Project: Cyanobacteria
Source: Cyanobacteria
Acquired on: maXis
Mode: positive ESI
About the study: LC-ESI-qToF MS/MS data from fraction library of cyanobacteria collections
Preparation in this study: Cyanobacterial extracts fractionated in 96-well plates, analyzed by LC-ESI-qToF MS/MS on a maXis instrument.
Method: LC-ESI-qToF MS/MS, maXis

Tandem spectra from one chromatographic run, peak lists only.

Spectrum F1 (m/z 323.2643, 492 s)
<mass>277.2171 321.2387 278.2198 199.1344 259.2052 151.1121 217.1449 149.1300 177.1292 117.0687 162.1336 241.1986 270.1787 193.1610 147.1188 153.0867 242.1907 185.1317 249.2173 275.2065 171.1378 123.1204 305.2512 192.9825 176.1673 95.0526 158.9977 207.1772</mass>
<intensity>100.0 29.9 15.1 15.0 10.2 9.0 8.4 8.1 8.0 7.0 6.9 6.2 5.9 5.8 5.5 5.5 5.4 5.1 5.0 5.0 4.5 4.1 4.1 3.9 3.8 3.7 3.6 3.6</intensity>

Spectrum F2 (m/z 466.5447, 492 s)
<mass>463.3014 321.1838 127.1012 242.2793 282.2187 449.2831 168.1645 290.7919 422.2262 323.1514 355.1488 120.9556 410.1885 137.0683 261.2409 177.1165 393.2273 464.3004 329.9712 387.2447 397.6978 423.2652 431.2716 218.1632 347.1042 369.2517</mass>
<intensity>100.0 97.7 70.9 70.9 61.7 61.7 58.1 52.3 52.3 48.8 47.7 46.5 46.5 45.4 45.4 44.2 44.2 43.0 41.9 41.9 41.9 41.9 41.9 40.7 40.7 40.7</intensity>

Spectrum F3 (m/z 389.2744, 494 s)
<mass>301.1795 260.1750 302.1810 371.2546 261.1778 259.1685 219.1359 220.1421 223.1302 277.1773 135.0777 263.1624 292.1751 273.1831 293.1638 303.1889 372.2578 289.1795 271.1654 138.0669 386.2404 249.1491 278.1718 121.0265 137.0514 229.1588 195.1023 331.2702</mass>
<intensity>100.0 94.3 32.9 24.8 18.8 13.9 13.8 13.4 13.1 12.6 10.4 9.8 9.7 9.6 7.8 7.4 7.2 6.5 6.4 6.1 5.3 5.2 5.2 4.8 4.8 4.7 4.6 4.6</intensity>

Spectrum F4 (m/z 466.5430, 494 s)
<mass>123.0828 333.2400 151.0740 463.3278 369.3052 286.0180 427.2898 402.0579 464.3776 197.0581 243.2867 463.4435 371.2691 117.0687 259.0429 415.1877 446.2268 246.0687 251.0494 255.9909 316.0843 145.9682 437.2830 215.1558 391.2826 402.2055 443.2313 361.2408</mass>
<intensity>100.0 94.9 86.4 86.4 84.8 81.4 81.4 79.7 79.7 78.0 76.3 76.3 74.6 72.9 72.9 72.9 71.2 69.5 69.5 69.5 69.5 66.1 66.1 64.4 64.4 64.4 64.4 62.7</intensity>

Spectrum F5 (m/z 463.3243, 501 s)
<mass>235.0673 171.1154 446.3073 330.2836 445.3035 305.1621 325.2318 254.0302 233.1539 179.0622 403.2867 135.1231 347.2480 331.2784 445.3816 161.0307 345.2490 134.0245 297.1835 111.0455 140.0208 188.0232 214.2604 306.2891 423.3134 153.0904 313.1935 362.2466</mass>
<intensity>100.0 20.1 20.1 17.6 17.1 15.7 15.4 14.9 14.6 14.4 14.4 13.8 13.8 13.3 13.0 12.5 12.5 12.2 12.2 11.9 11.7 11.7 11.7 11.7 11.7 11.4 11.4 11.4</intensity>

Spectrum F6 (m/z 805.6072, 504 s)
<mass>463.3138 365.2660 235.0683 464.3171 369.2375 177.1238 263.1639 366.2712 236.0707 466.5339 140.0300 445.3052 223.1258 367.2673 465.3211 154.0343 237.0733 330.2719 413.1834 362.2635 257.0626 802.5182 362.2195 416.7362 125.1013 208.0765 110.0340 466.9460</mass>
<intensity>100.0 60.6 40.8 27.1 13.8 11.0 9.5 9.4 7.7 7.3 6.9 5.9 5.4 5.4 4.4 4.4 4.1 4.0 3.7 3.7 3.1 3.1 3.1 3.1 3.0 2.9 2.8 2.8</intensity>

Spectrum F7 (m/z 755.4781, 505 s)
<mass>365.2652 413.1812 413.2639 366.2699 414.1829 273.0267 414.2686 369.2382 163.0717 753.4861 363.2653 395.2602 110.0402 347.2523 411.2877 179.0281 115.9559 319.2250 204.1181 362.2640 463.3162 145.1044 182.0908 367.2681 153.0926 402.7868 641.2959 221.0752</mass>
<intensity>100.0 31.7 25.7 23.6 17.0 13.3 10.4 8.8 6.7 6.2 5.8 5.7 5.4 5.2 5.2 5.1 5.0 4.9 4.8 4.8 4.8 4.7 4.5 4.5 4.5 4.5 4.4 4.3</intensity>

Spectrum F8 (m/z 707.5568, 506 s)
<mass>365.2668 366.2694 235.1303 177.1251 194.1279 367.2717 236.1313 369.2404 347.2601 178.1282 223.1299 319.2240 110.0344 371.2571 362.2637 226.9539 263.1617 176.1158 321.2353 249.1486 209.1119 196.1351 195.1328 183.0854</mass>
<intensity>100.0 25.7 17.2 8.5 7.3 5.8 4.7 4.7 4.0 2.5 2.2 2.0 1.7 1.6 1.5 1.4 1.4 1.4 1.4 1.3 1.3 1.2 1.0 1.0</intensity>

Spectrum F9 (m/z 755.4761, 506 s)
<mass>365.2657 366.2678 235.1292 413.1874 413.2618 414.2672 245.1136 414.1867 369.2329 273.0262 167.0691 409.2657 348.2588 410.2706 237.1367 246.1131 177.1281 370.2356 164.0775 194.1270 253.0983 463.3085 231.1348 105.0672 189.8139 174.0999 233.1153 236.1361</mass>
<intensity>100.0 47.3 41.8 25.1 15.9 14.1 12.4 10.0 9.2 7.0 6.9 6.9 6.7 6.6 6.3 6.3 6.1 5.8 5.5 4.9 4.9 4.9 4.8 4.7 4.7 4.5 4.5 4.5</intensity>

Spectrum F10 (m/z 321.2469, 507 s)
<mass>319.2243 279.2327 277.2171 280.2367 139.1095 141.1256 124.9968 279.1986 183.1401 318.7097 149.0921 243.2107 180.9705 135.0837 209.1535 133.0657 153.0865 194.9825 199.8292 133.1323 161.1400 207.9332 237.1967 191.0247 210.1624 145.1229 254.0870 167.1375</mass>
<intensity>100.0 23.8 15.2 9.7 7.7 7.4 7.3 7.1 6.5 6.1 6.0 5.8 5.5 5.4 5.4 5.3 5.3 5.2 5.2 5.1 5.1 5.1 5.1 5.0 5.0 4.9 4.8 4.7</intensity>

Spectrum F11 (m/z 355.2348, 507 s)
<mass>211.0622 310.2267 139.1134 267.1738 313.2038 209.9288 318.2339 171.0840 151.0027 325.2209 117.0705 197.0324 239.1426 239.1026 257.1031 353.2420 309.2380 325.2844 349.1224 209.1168 105.0714 112.9910 181.0187 353.3041 136.0728 212.8531 282.1883 353.1635</mass>
<intensity>100.0 83.4 80.5 79.2 79.2 77.8 76.4 75.1 73.6 70.8 69.5 68.1 68.1 66.7 66.7 66.7 65.3 65.3 65.3 63.9 62.5 62.5 62.5 62.5 61.1 61.1 61.1 61.1</intensity>

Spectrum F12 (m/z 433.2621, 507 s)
<mass>365.2672 235.1314 366.2716 387.2496 226.9600 388.2428 236.1320 226.0727 431.1753 196.1454 298.1683 266.1375 389.2714 165.0900 309.1855 167.1027 233.1203 337.2373 285.2337 340.1627 397.3317 430.3796 135.0767 177.1266 201.0319 367.2692 239.2534 249.1767</mass>
<intensity>100.0 50.5 24.6 23.5 13.8 13.2 10.9 10.8 8.5 8.0 8.0 7.4 7.3 7.1 7.1 7.0 6.7 6.7 6.4 6.4 6.4 6.4 6.2 6.2 6.2 6.2 6.1 6.1</intensity>

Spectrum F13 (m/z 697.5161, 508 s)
<mass>365.2671 355.2259 235.1298 366.2667 236.1344 357.2176 371.2458 356.2348 367.2638 257.1022 359.2523 348.2574 347.2554 360.2498 372.2601 508.9858 273.1157 215.1960 373.2255 142.0074 209.1168 123.0415 273.0460 393.2261 482.2157 137.0632 297.0975 220.9427</mass>
<intensity>100.0 79.8 40.5 32.8 19.5 16.8 16.0 15.3 12.2 10.9 10.6 10.0 8.2 7.8 7.8 7.7 7.5 7.4 7.4 7.3 7.3 7.0 7.0 7.0 7.0 6.6 6.6 6.5</intensity>

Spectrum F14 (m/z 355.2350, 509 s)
<mass>282.1878 283.1519 183.1184 319.1689 332.3206 181.0540 130.0791 336.7489 151.1126 153.1276 274.7061 227.1875 223.1722 187.1452 220.9725 237.1478 267.2070 311.2339 313.1414 321.2422 91.0499 168.9936 160.1159 353.3528 128.0630 177.0742 293.2497 337.9694</mass>
<intensity>100.0 64.3 59.2 58.2 55.1 53.1 51.0 51.0 50.0 50.0 49.0 48.0 47.0 45.9 44.9 44.9 44.9 44.9 44.9 44.9 42.9 42.9 41.8 41.8 40.8 40.8 40.8 40.8</intensity>

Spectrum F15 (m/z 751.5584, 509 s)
<mass>409.2675 365.2686 235.1298 410.2708 366.2714 413.2683 347.2532 236.1371 411.2696 413.1770 205.0839 361.2824 427.2422 363.2913 348.2466 367.2745 361.2434 281.2169 749.5523 291.1855 408.3090 245.1116 351.0963 437.3412 335.6837 360.3188 250.1927 251.0448</mass>
<intensity>100.0 53.5 35.5 31.6 23.6 13.1 9.1 8.6 7.5 6.1 6.0 5.6 5.5 5.1 5.0 4.9 4.8 4.0 3.9 3.9 3.9 3.7 3.7 3.7 3.6 3.5 3.4 3.4</intensity>

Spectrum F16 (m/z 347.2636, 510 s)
<mass>345.2406 303.2315 285.2217 129.9723 205.1590</mass>
<intensity>100.0 11.7 5.2 5.1 4.9</intensity>

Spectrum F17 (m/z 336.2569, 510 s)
<mass>217.1927 151.1465 261.1570 311.1947 330.1623 127.1504 303.1743 275.1611 235.2169 319.2823 116.9975 224.1449 269.1747 321.1228 149.0220 111.1148 251.1721 277.2152 279.1985 291.0494 333.2276 230.8663 264.1620 94.0719 218.1953 255.2177 298.1929 152.1517</mass>
<intensity>100.0 70.1 68.8 68.8 68.8 67.5 63.6 61.1 59.7 59.7 58.4 58.4 58.4 58.4 57.2 55.8 54.5 54.5 53.2 53.2 53.2 52.0 52.0 50.6 48.0 48.0 48.0 45.5</intensity>

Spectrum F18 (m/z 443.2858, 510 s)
<mass>441.2747 441.7703 441.3246 399.2501 125.0594 159.1330 331.2621 364.8833 407.3203 259.1899 426.4057 285.1873 235.1512 327.2588 213.0945 287.0660 321.2762 367.6589 157.0742 203.1420 136.0730 137.1310 427.3510 185.0969 291.2293 379.1748 425.3852 441.1600</mass>
<intensity>100.0 76.6 55.7 54.0 52.4 50.0 49.2 46.8 46.0 45.2 45.2 44.3 42.7 42.7 41.9 41.9 40.3 38.7 37.1 37.1 36.3 36.3 36.3 35.5 35.5 35.5 35.5 35.5</intensity>

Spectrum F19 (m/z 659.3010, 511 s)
<mass>347.2567 345.2463 201.1356 348.2589 625.3966 530.8915 336.2542 151.0738 623.4181 346.2511 573.0334 657.3564 333.3075 190.1106 265.1879 313.2220 393.2663 449.2910 581.3066 154.1632 308.8853 332.2985 181.0592 342.0924 343.1566 454.1577 575.4075 164.0797</mass>
<intensity>100.0 31.3 11.1 9.9 9.1 8.9 8.8 8.6 8.6 8.3 8.3 8.3 7.9 7.7 7.6 7.6 7.6 7.6 7.6 7.4 7.4 7.4 7.2 7.2 7.2 7.2 7.2 7.1</intensity>

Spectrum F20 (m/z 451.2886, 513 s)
<mass>449.2954 410.2538 310.1724 235.1261 413.2588 367.1239 413.1928 333.2883 370.3482 334.2551 413.1658 281.2191 301.8136 326.2761 437.2771 359.2231 133.0610 253.0509 374.2520 388.2942 448.2445 356.2204 406.2678 149.0215 195.1351 405.2899 409.2311 409.2755</mass>
<intensity>100.0 35.5 33.1 27.8 27.8 27.2 27.2 26.6 26.0 24.3 24.3 23.7 23.7 23.7 23.7 23.1 22.5 22.5 22.5 22.5 22.5 21.3 21.3 20.7 20.7 20.7 20.7 19.5</intensity>

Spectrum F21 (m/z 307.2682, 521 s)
<mass>279.2662 251.2372 280.2726 305.1581 252.2412 135.1140 207.2101 233.2258 281.2751 305.2057 93.0717 139.1153 110.1057 165.1610 189.1261 193.1858 261.2167 97.0605 101.0981 241.1889 153.1242 109.0997 121.1046 259.2030 280.3330 305.2462 217.2019 219.2061</mass>
<intensity>100.0 32.9 16.5 12.6 8.0 4.7 4.7 4.5 4.4 4.4 4.1 3.8 3.4 3.3 3.1 3.1 3.1 2.9 2.9 2.9 2.9 2.8 2.8 2.8 2.8 2.8 2.8 2.8</intensity>

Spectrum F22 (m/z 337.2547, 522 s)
<mass>335.2296 335.2368 203.0532 295.1317 93.0727 211.1840 171.1122 153.0554 291.1805 335.1791 301.2362 157.1010 114.1227 277.1335 320.2450 141.0698 264.1705 175.1407 237.2415 307.1940</mass>
<intensity>100.0 82.0 41.4 38.3 35.9 34.4 33.6 32.8 32.8 32.8 32.0 31.3 29.7 29.7 28.9 28.1 28.1 27.3 27.3 27.3</intensity>

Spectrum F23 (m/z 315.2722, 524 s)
<mass>269.2234 241.2269 225.2341 270.2297 182.1908 242.2336 119.0438 127.1492 257.2454 113.1327 169.1949 116.0686 279.2308 137.0933 235.2069 210.1274 217.2042 243.2391 140.1429 184.2051 135.1228 137.1398 179.1523 186.1846 147.0747 196.2024 111.1134 127.9679</mass>
<intensity>100.0 68.4 33.7 30.7 22.5 14.0 10.9 8.7 8.5 8.2 8.1 6.4 5.8 5.4 5.2 5.0 4.9 4.9 4.8 4.8 4.7 4.7 4.6 4.6 4.5 4.4 4.3 4.3</intensity>

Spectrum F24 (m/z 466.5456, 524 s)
<mass>464.2747 182.1900 424.2133 428.6996 123.1242 147.0801 341.3006 171.0473 241.0350 463.3069 425.1645 339.2455 133.1045 266.0657 336.2329 200.1271 309.1675 137.0583 193.1171 242.2827 271.2602 215.0936 335.2778 426.2809 150.0602 212.9892 337.2502 404.2171</mass>
<intensity>100.0 95.6 95.6 85.5 84.1 82.6 81.2 75.3 72.5 72.5 71.0 69.6 68.1 68.1 68.1 65.2 65.2 63.7 63.7 63.7 63.7 62.3 62.3 62.3 60.9 60.9 60.9 60.9</intensity>

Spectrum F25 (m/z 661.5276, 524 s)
<mass>347.2568 348.2591 337.2419 349.2477 351.2853 338.2464 350.2342 341.2013 274.0722 346.2587 143.0903 259.1282 659.4212 388.2901 307.1768 659.3453 518.3635 482.1974 489.3357 504.3904 409.2162 453.2357 193.0646 496.4067 657.4059 479.8282 538.4014 348.3860</mass>
<intensity>100.0 32.9 11.4 5.8 2.9 2.6 2.3 2.1 2.1 2.0 2.0 1.9 1.9 1.9 1.8 1.8 1.7 1.7 1.7 1.7 1.7 1.7 1.6 1.6 1.6 1.6 1.5 1.5</intensity>

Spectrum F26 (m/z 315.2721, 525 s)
<mass>269.2222 241.2290 182.1901 225.2334 270.2268 242.2292 223.2158 147.0763 235.2066 127.1493 113.1346 183.1955 257.2485 313.2455 129.0661 171.0837 203.1186 305.2377 217.2023 128.1479 218.2003 281.3157 243.2390 193.0203 281.2456 138.1224 149.0165 271.2437</mass>
<intensity>100.0 65.5 23.1 20.3 19.9 14.3 10.3 9.9 8.2 8.1 8.0 6.2 5.3 5.3 4.1 4.1 4.1 3.9 3.9 3.8 3.6 3.5 3.3 3.2 3.2 3.2 3.2 3.2</intensity>

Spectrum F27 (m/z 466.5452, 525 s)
<mass>201.0005 463.3066 331.2211 427.2048 194.1309 464.2873 155.1027 285.2198 464.3635 203.0420 120.0008 244.9703 334.2221 463.2640 137.1002 449.3441 167.0395 125.0589 281.2623 291.2618 345.7325 433.3344 342.7869 413.8451 199.2162 263.1918 433.2998 149.0991</mass>
<intensity>100.0 54.3 51.2 49.6 48.0 48.0 47.2 44.9 44.9 41.7 40.9 40.9 40.9 40.9 40.2 40.2 39.4 36.2 36.2 36.2 36.2 36.2 35.4 35.4 34.7 34.7 34.7 33.8</intensity>

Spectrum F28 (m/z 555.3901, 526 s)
<mass>301.2112 276.2204 371.0994 553.3652 291.1773 216.0925 283.2644 438.3326 542.9902 552.3535 223.0625 546.8820 235.1015 440.3481 520.3945 271.2863 314.2013 357.0580 315.1992 181.0783 269.2226 315.2522 456.3463 481.5335 263.1613 481.3589 88.8701 99.0425</mass>
<intensity>100.0 37.9 32.4 32.4 26.8 21.6 21.2 20.8 20.8 20.8 20.4 20.4 20.1 20.1 19.3 19.0 19.0 18.2 17.8 17.5 17.5 17.5 17.1 16.7 16.4 16.4 16.0 16.0</intensity>

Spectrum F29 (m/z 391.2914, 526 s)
<mass>263.1593 262.1882 303.1910 373.2706 374.2699 264.1634 222.1611 149.0311 291.1862 264.1997 315.2635 135.0742 179.0711 278.1779 357.2534 173.0111 249.1824 166.1035 235.2052 268.2670 294.1893 251.0892 351.2955 222.1915 233.1077 322.8101 112.0243 189.0880</mass>
<intensity>100.0 68.8 40.9 25.8 23.8 19.8 16.8 15.3 12.3 12.1 12.0 11.0 10.5 10.3 9.8 9.1 9.1 9.0 9.0 9.0 9.0 8.6 8.6 8.3 8.3 8.3 8.0 8.0</intensity>

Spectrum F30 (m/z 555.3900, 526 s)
<mass>301.2129 302.2153 294.7253 482.3476 553.4099 481.3434 263.1578 553.2521 201.8701 357.1406 427.2977 137.1002 411.3436 404.3489 207.0730 266.9982 552.3498 153.0585 344.2544 553.4567 282.3209 277.0972 386.2463 347.2915 406.2754 225.0434 225.2176 271.2732</mass>
<intensity>100.0 36.8 19.7 17.7 16.5 16.3 16.0 15.0 13.4 13.2 13.0 12.7 11.7 11.3 11.1 10.9 10.5 10.1 10.1 10.1 9.9 9.7 9.5 9.3 9.3 9.1 9.1 9.1</intensity>
